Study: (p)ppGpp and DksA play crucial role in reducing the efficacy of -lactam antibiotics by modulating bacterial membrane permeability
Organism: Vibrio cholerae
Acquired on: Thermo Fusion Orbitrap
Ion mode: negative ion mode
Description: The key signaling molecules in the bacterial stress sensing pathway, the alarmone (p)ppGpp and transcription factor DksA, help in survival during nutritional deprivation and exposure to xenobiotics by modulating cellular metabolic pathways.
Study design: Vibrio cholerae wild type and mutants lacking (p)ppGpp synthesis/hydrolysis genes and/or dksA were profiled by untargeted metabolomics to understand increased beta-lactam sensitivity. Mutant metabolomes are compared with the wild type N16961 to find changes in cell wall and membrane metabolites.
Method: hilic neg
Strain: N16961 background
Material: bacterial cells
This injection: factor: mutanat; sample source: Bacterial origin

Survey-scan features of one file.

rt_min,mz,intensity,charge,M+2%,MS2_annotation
1.09,630.485,1.6e6,1,-,
1.09,628.470,8.8e5,-,-,
1.09,271.228,8.4e5,1,-,
1.09,241.217,8.4e5,1,-,C15H29O2-
1.09,613.541,8.1e5,-,-,
1.09,297.244,7.8e5,1,-,
1.09,395.275,7.2e5,-,-,
1.09,225.186,6.9e5,-,-,
1.09,325.179,6.7e5,-,-,
1.09,400.307,6.1e5,-,-,
1.09,361.187,5.9e5,-,-,
1.09,301.166,5.2e5,-,-,
1.09,134.894,4.6e5,-,-,
1.09,353.210,4.1e5,-,-,
1.09,329.047,3.6e5,-,-,
1.09,213.186,3.2e5,-,-,
1.09,390.240,3.1e5,-,-,
1.09,351.194,3.0e5,-,-,
1.09,785.474,2.8e5,-,-,
1.09,233.155,2.4e5,1,-,
1.09,313.079,1.8e5,-,-,
1.09,205.160,1.7e5,-,-,
1.09,543.296,1.7e5,-,-,
1.09,311.163,1.7e5,-,-,
1.09,136.892,1.6e5,-,-,
1.09,267.197,1.5e5,-,-,
1.09,239.202,1.4e5,-,-,
1.09,223.170,1.4e5,-,-,
1.09,273.207,1.2e5,-,-,
1.09,297.047,1.2e5,-,-,
1.09,277.166,1.1e5,-,-,
1.09,445.353,1.1e5,-,-,
1.09,389.068,9.5e4,-,-,
1.09,787.470,9.0e4,-,-,
1.09,645.450,8.2e4,1,-,
1.09,299.223,7.9e4,-,-,
1.09,337.179,7.1e4,-,-,
1.09,309.205,6.7e4,-,-,
1.09,247.171,6.6e4,-,-,
1.09,135.895,6.6e4,-,-,
1.09,337.187,6.5e4,-,-,
1.09,845.659,6.2e4,-,-,
1.09,195.139,6.1e4,-,-,
1.12,473.218,8.7e6,1,5,
1.12,329.085,2.2e6,1,-,
1.12,459.202,1.4e6,1,-,
1.12,293.176,1.4e6,1,-,
1.12,199.170,1.1e6,-,-,
1.12,239.060,8.9e5,1,9,
1.12,372.276,7.6e5,1,-,
1.12,137.024,6.6e5,-,-,
1.12,197.155,6.5e5,-,-,
1.12,449.174,6.3e5,1,33,
1.12,241.181,6.0e5,1,-,
1.12,456.203,5.4e5,1,-,
1.12,361.260,5.2e5,-,-,
1.12,223.029,2.7e5,-,-,
1.12,515.265,2.4e5,-,-,
1.12,330.265,2.3e5,-,-,
1.12,347.172,2.2e5,-,-,
1.12,559.291,2.1e5,-,-,
1.12,642.410,2.1e5,1,-,
1.12,243.197,2.0e5,-,-,
1.12,343.065,1.2e5,-,-,
1.12,384.312,1.2e5,-,-,
1.12,240.059,1.1e5,-,-,
1.12,221.155,9.8e4,-,-,
1.12,670.441,9.0e4,-,-,
1.12,211.134,8.6e4,-,-,
1.12,247.044,8.2e4,-,-,
1.12,82.954,7.9e4,-,-,
1.12,236.105,7.3e4,-,-,
1.12,565.221,5.9e4,-,-,
1.12,287.223,5.8e4,-,-,
1.15,171.139,3.8e5,-,-,
1.15,215.165,3.3e5,-,-,
1.15,270.208,2.5e5,-,-,
1.15,575.286,1.9e5,1,-,
1.15,529.245,8.1e4,-,-,
1.15,152.035,8.0e4,-,-,
1.15,225.150,6.4e4,-,-,
1.17,157.123,5.7e5,-,-,
1.17,151.040,4.9e5,-,-,
1.17,165.041,4.6e5,-,-,
1.17,213.150,2.6e5,-,-,
1.17,437.241,2.6e5,-,-,
1.17,183.103,2.4e5,-,-,
1.17,233.046,2.4e5,-,-,
1.17,110.958,1.8e5,-,-,
1.17,225.062,1.3e5,-,-,
1.17,489.213,1.2e5,-,-,
1.17,267.114,1.0e5,-,-,
1.17,345.080,7.0e4,-,-,
1.17,531.260,5.7e4,-,-,
1.20,483.273,2.5e6,1,4,LPG 16:0; C22H45O9P [M-H]-
1.20,143.108,1.3e6,1,-,C8H15O2-
1.20,509.289,1.2e6,1,-,
1.20,481.257,1.2e6,1,-,LPG 16:1; C22H43O9P [M-H]-
1.20,129.056,3.4e5,-,-,
1.20,253.145,3.3e5,-,-,
1.20,163.076,1.6e5,-,-,
1.20,144.045,1.4e5,-,-,
1.20,788.509,1.3e5,-,-,
1.20,760.477,8.8e4,-,-,
1.20,673.463,8.6e4,2,-,
1.20,445.187,7.9e4,-,-,
1.20,209.155,7.4e4,-,-,
1.20,505.208,6.9e4,-,-,
1.20,814.525,6.4e4,-,-,
1.20,135.045,6.3e4,-,-,
1.23,146.025,1.2e5,-,-,
1.23,187.134,1.1e5,-,-,
1.23,115.003,7.6e4,-,-,
1.23,817.499,7.5e4,-,-,
1.23,772.514,6.8e4,1,-,
1.23,870.533,6.7e4,-,-,
1.26,285.126,1.2e5,-,-,
1.26,129.092,8.3e4,-,-,
1.26,527.370,5.5e4,-,-,
1.29,686.477,3.6e6,1,-,
1.29,714.508,2.9e6,1,-,PE 34:2; C39H74NO8P [M-H]-
1.29,115.040,3.2e5,-,-,
1.29,171.103,1.7e5,-,-,
1.29,742.540,1.7e5,-,-,
1.29,728.524,9.1e4,1,-,
1.29,149.061,7.2e4,-,-,
1.32,688.492,6.5e6,1,8,
1.32,662.477,1.8e6,1,8,PE 30:0; C35H70NO8P [M-H]-
1.32,452.278,1.5e6,-,-,
1.32,660.461,1.1e6,1,-,
1.32,478.294,9.4e5,-,-,LPE 18:1; C23H46NO7P [M-H]-
1.32,121.029,5.7e5,1,-,
1.32,229.029,2.4e5,-,-,C8H9N2O4S-
1.32,348.276,2.1e5,-,-,
1.32,658.446,1.9e5,1,-,PE 30:2; C35H66NO8P [M-H]-
1.32,634.446,1.1e5,1,-,PE 28:0; C33H66NO8P [M-H]-
1.32,632.430,9.1e4,1,-,PE 28:1; C33H64NO8P [M-H]-
1.32,131.071,8.8e4,-,-,
1.32,101.061,8.6e4,-,-,
1.32,704.488,8.1e4,1,-,
1.32,145.050,7.5e4,-,-,
1.32,128.017,6.3e4,-,-,
1.32,702.472,5.6e4,1,-,
1.32,157.087,5.5e4,-,-,
1.35,127.040,6.6e4,-,-,
1.35,786.470,5.7e4,1,-,
1.38,149.028,2.3e5,1,4,
1.38,398.266,1.9e5,1,-,C20H36N3O5-
1.38,384.251,1.6e5,1,-,
1.38,497.335,6.4e4,-,-,
1.38,511.350,6.0e4,1,-,
1.41,487.306,2.3e5,1,34,
1.41,271.167,1.4e5,1,-,
1.41,285.182,1.4e5,1,-,
1.41,217.003,1.3e5,-,-,
1.41,600.390,1.1e5,1,31,
1.41,117.056,1.1e5,-,-,
1.44,156.991,1.1e6,1,8,
1.44,374.222,4.5e5,1,30,
1.44,142.975,3.1e5,1,7,
1.44,141.017,3.0e5,1,-,
1.44,261.138,1.6e5,1,28,
1.44,87.009,1.1e5,-,-,
1.47,137.024,1.3e5,1,-,
1.47,127.001,7.9e4,-,-,
1.50,147.066,4.8e5,1,-,C6H11O4-
1.50,128.959,6.6e4,-,-,
1.50,118.931,5.7e4,-,-,
1.53,125.035,1.3e5,-,-,
1.56,197.808,1.9e5,-,-,
1.56,116.928,1.8e5,-,-,
1.56,195.811,1.4e5,-,-,
1.56,255.822,1.2e5,-,-,
1.56,257.819,1.1e5,-,-,
1.56,153.868,8.1e4,-,-,
1.56,155.866,5.5e4,-,-,
1.59,160.842,2.9e5,-,-,
1.59,162.839,2.7e5,1,38,
1.59,258.764,1.3e5,-,-,
1.59,332.697,1.3e5,-,-,
1.59,334.694,1.0e5,-,-,
1.59,256.767,9.6e4,-,-,
1.59,199.805,7.8e4,-,-,
1.59,330.700,6.9e4,-,-,
1.59,260.762,6.8e4,-,-,
1.62,134.894,7.7e5,-,-,
1.62,136.892,2.3e5,-,-,
1.62,92.928,1.6e5,-,-,
1.62,162.842,1.2e5,-,-,
1.62,293.055,1.1e5,1,34,
1.62,220.971,1.0e5,-,-,
1.62,94.925,1.0e5,-,-,
1.62,182.834,9.1e4,-,-,
1.62,184.831,9.0e4,-,-,
1.62,135.895,8.3e4,-,-,
1.62,194.906,5.9e4,-,-,
1.62,170.997,5.7e4,-,-,
1.65,110.899,6.2e5,-,-,
1.65,309.084,2.5e5,1,-,C12H13N4O6-
1.65,690.509,7.4e4,-,-,PE 32:0; C37H74NO8P [M-H]-
1.65,345.061,6.9e4,1,31,C12H14ClN4O6-
1.68,108.902,9.0e5,-,-,
1.68,112.896,1.1e5,-,-,
1.68,158.939,5.6e4,-,-,
1.77,111.020,1.4e6,1,1,
1.83,165.019,1.3e5,-,-,
2.03,836.675,6.9e4,1,-,
2.06,836.010,9.9e4,1,-,
2.09,452.278,7.6e4,1,-,
2.09,837.341,7.2e4,1,-,
2.09,462.990,7.0e4,1,70,
2.12,70.946,3.8e5,-,-,
2.12,142.973,3.4e5,-,-,
2.12,140.976,3.3e5,-,-,
2.12,72.943,3.3e5,-,-,
2.12,87.972,1.8e5,-,-,
2.12,195.976,1.7e5,-,-,
2.12,838.007,1.4e5,1,59,
2.12,125.946,1.3e5,-,-,
2.12,193.979,1.3e5,-,-,
2.12,123.949,1.2e5,-,-,
2.12,89.969,1.2e5,-,-,
2.12,450.263,1.1e5,1,-,LPE 16:1; C21H42NO7P [M-H]-
2.12,144.970,1.1e5,-,-,
2.12,80.975,1.1e5,-,-,
2.12,197.973,9.7e4,-,-,
2.12,94.990,8.7e4,-,-,
2.12,695.999,7.8e4,-,-,
2.12,694.667,7.6e4,-,-,
2.12,695.333,7.3e4,1,53,
2.12,838.506,7.1e4,2,-,
2.12,838.672,6.6e4,3,-,
2.12,409.986,6.2e4,-,-,
2.12,74.940,6.1e4,-,-,
2.12,693.336,5.9e4,1,-,
2.12,694.002,5.8e4,1,-,
2.12,498.991,5.8e4,-,-,
2.18,117.019,1.6e5,-,-,C4H5O4-
2.21,410.222,4.4e5,-,-,
2.21,325.185,3.1e5,1,-,
2.21,339.200,2.6e5,-,-,
2.21,719.487,2.1e5,1,-,PG 32:1; C38H73O10P [M-H]-
2.21,311.169,1.9e5,1,-,
2.21,265.148,1.6e5,-,-,
2.21,745.503,9.7e4,1,-,
2.21,129.056,7.5e4,-,-,
2.21,717.472,7.3e4,-,-,
2.21,75.009,6.7e4,-,-,
2.21,116.035,6.2e4,-,-,
2.21,365.247,5.8e4,-,-,
2.21,144.030,5.8e4,-,-,
2.21,115.040,5.6e4,-,-,
2.24,101.024,9.1e5,1,-,C4H5O3-
2.24,360.072,7.6e5,1,31,C12H15ClN5O6-
2.24,298.070,5.6e5,1,30,
2.24,220.971,6.8e4,-,-,
2.27,324.095,7.3e5,-,-,C12H14N5O6-
2.27,134.895,6.0e5,-,-,
2.27,160.842,2.2e5,-,-,
2.27,162.839,2.0e5,1,42,
2.27,136.892,1.9e5,-,-,
2.27,182.834,8.8e4,-,-,
2.27,162.842,8.6e4,-,-,
2.27,184.831,8.1e4,-,-,
2.30,122.025,3.9e6,1,-,
2.30,133.051,2.7e5,1,3,
2.30,115.004,1.5e5,1,-,
2.30,116.928,1.4e5,-,-,
2.30,332.697,1.2e5,-,-,
2.30,258.764,1.2e5,-,-,
2.30,256.767,9.1e4,-,-,
2.30,330.700,7.5e4,-,-,
2.30,195.957,6.5e4,-,-,
2.30,260.762,6.3e4,-,-,
2.30,316.723,5.6e4,-,-,
2.33,257.044,1.3e6,1,33,
2.33,334.694,1.0e5,-,-,
2.33,110.976,6.2e4,-,-,
2.36,134.047,2.7e5,1,-,
2.39,145.050,4.0e6,1,1,C6H9O4-
2.39,127.040,2.0e5,1,-,
2.39,197.808,1.0e5,-,-,
2.39,195.811,7.8e4,-,-,
2.42,101.061,1.1e5,1,-,
2.42,218.983,6.5e4,-,-,
2.45,155.010,1.3e6,1,1,C5H3N2O4-
2.45,111.020,9.1e5,1,-,
2.45,136.034,1.0e5,-,-,
2.45,399.079,6.1e4,-,-,
2.51,89.024,4.4e6,1,1,
2.51,162.957,1.6e5,-,-,
2.51,217.012,1.4e5,-,-,
2.51,103.040,1.1e5,-,-,
2.51,187.001,6.9e4,-,-,
2.51,243.968,6.0e4,-,-,
2.51,281.088,5.9e4,1,-,
2.54,311.099,8.0e4,1,-,
2.56,161.045,8.7e4,-,-,C6H9O5-
2.56,221.067,8.5e4,-,-,C8H13O7-
2.59,255.822,6.7e4,-,-,
2.62,279.039,4.2e5,1,35,
2.62,171.008,1.1e5,-,-,C5H4ClN4O-
2.65,135.031,1.8e6,-,-,C5H3N4O-
2.65,302.066,2.1e5,1,-,
2.65,243.062,1.3e5,1,-,C9H11N2O6-
2.65,282.897,7.4e4,-,-,
2.65,257.819,6.9e4,-,-,
2.68,208.964,6.6e4,-,-,
2.71,128.959,8.6e4,-,-,
2.74,274.093,1.5e6,1,1,C11H16NO7-
2.74,310.070,1.8e5,1,31,C11H17ClNO7-
2.74,337.089,9.8e4,-,-,
2.74,325.098,9.0e4,-,-,
2.74,304.063,6.5e4,1,-,
2.77,202.072,9.8e4,-,-,
2.77,118.931,6.2e4,-,-,
2.80,326.111,7.0e4,1,-,
2.83,218.103,3.0e6,1,1,
2.83,300.182,6.5e5,1,-,C15H26NO5-
2.83,160.061,5.4e5,-,-,C6H11NO4 [M-H]-
2.83,254.080,3.8e5,1,34,C9H17NO5 [M+Cl]-
2.83,292.036,7.6e4,-,-,
2.83,231.135,7.3e4,-,-,
2.83,88.040,7.3e4,-,-,
2.83,281.099,7.0e4,-,-,
2.86,188.093,1.6e5,-,-,
2.86,116.035,1.3e5,-,-,C4H6NO3-
2.86,197.009,1.3e5,-,-,
2.86,131.035,1.0e5,-,-,
2.86,103.040,7.9e4,-,-,
2.86,74.025,7.4e4,-,-,
2.86,444.247,6.2e4,-,-,
2.86,201.124,6.1e4,-,-,
2.89,128.035,2.9e6,1,-,C5H6NO3-
2.89,146.046,1.2e6,1,-,
2.89,283.069,5.2e5,1,-,
2.89,137.035,4.6e5,-,-,C6H5N2O2-
2.89,177.040,4.4e5,1,-,2-keto-3-deoxy-d-gluconic acid; C6H10O6 [M-H]-
2.89,187.098,3.7e5,1,-,
2.89,187.072,2.5e5,-,-,
2.89,217.119,2.4e5,1,-,C9H17N2O4-
2.89,171.066,1.7e5,1,-,C8H11O4-
2.89,127.040,1.4e5,-,-,
2.89,149.045,1.4e5,-,-,
2.89,171.030,1.3e5,-,-,
2.89,229.119,1.3e5,-,-,C10H17N2O4-
2.89,75.009,1.2e5,-,-,
2.89,359.125,1.2e5,-,-,
2.89,211.001,1.1e5,-,-,
2.89,87.009,9.4e4,-,-,
2.89,201.968,9.4e4,-,-,
2.89,258.146,8.7e4,-,-,
2.89,132.030,8.3e4,-,-,
2.89,229.083,6.9e4,-,-,
2.89,93.046,5.5e4,-,-,
2.92,450.359,3.1e6,1,-,
2.92,436.343,7.2e5,1,-,C26H46NO4-
2.92,105.019,5.4e5,1,-,C3H5O4-
2.92,426.315,3.3e5,-,-,
2.92,433.344,2.5e5,-,-,
2.92,402.270,1.2e5,1,57,
2.92,412.299,1.1e5,-,-,
2.92,428.312,9.6e4,-,-,
2.92,301.141,8.0e4,-,-,
2.98,422.328,6.5e6,1,4,
2.98,408.312,1.4e6,1,3,
2.98,215.067,9.9e5,1,1,C8H11N2O5-
2.98,398.283,7.0e5,1,30,
2.98,405.313,5.0e5,1,-,
2.98,394.296,2.6e5,1,-,
2.98,374.239,2.5e5,1,65,
2.98,384.268,2.5e5,-,-,
2.98,391.297,1.0e5,-,-,
2.98,386.265,7.9e4,-,-,
3.01,159.030,5.6e4,-,-,
3.04,237.092,2.2e5,1,-,C8H18N2O4S [M-H]-
3.04,173.082,9.9e4,-,-,C8H13O4-
3.04,216.051,7.4e4,-,-,
3.04,96.970,6.7e4,-,-,
3.07,134.894,3.5e5,-,-,
3.07,473.218,2.8e5,1,-,
3.07,136.892,1.2e5,-,-,
3.07,434.266,1.2e5,-,-,
3.07,374.245,1.1e5,1,-,
3.07,92.928,8.9e4,-,-,
3.07,182.834,6.6e4,-,-,
3.07,165.019,6.3e4,-,-,
3.07,184.831,6.2e4,-,-,
3.07,389.291,6.1e4,-,-,
3.07,94.925,5.9e4,-,-,
3.10,110.036,9.8e5,1,-,
3.10,115.076,9.7e4,-,-,
3.10,163.040,8.1e4,-,-,
3.10,135.921,7.1e4,-,-,
3.10,119.947,5.5e4,-,-,
3.16,293.066,6.7e4,-,-,
3.22,267.074,6.8e5,1,-,
3.22,303.050,2.7e5,1,32,
3.22,162.839,7.9e4,-,-,
3.30,218.103,1.2e5,1,-,
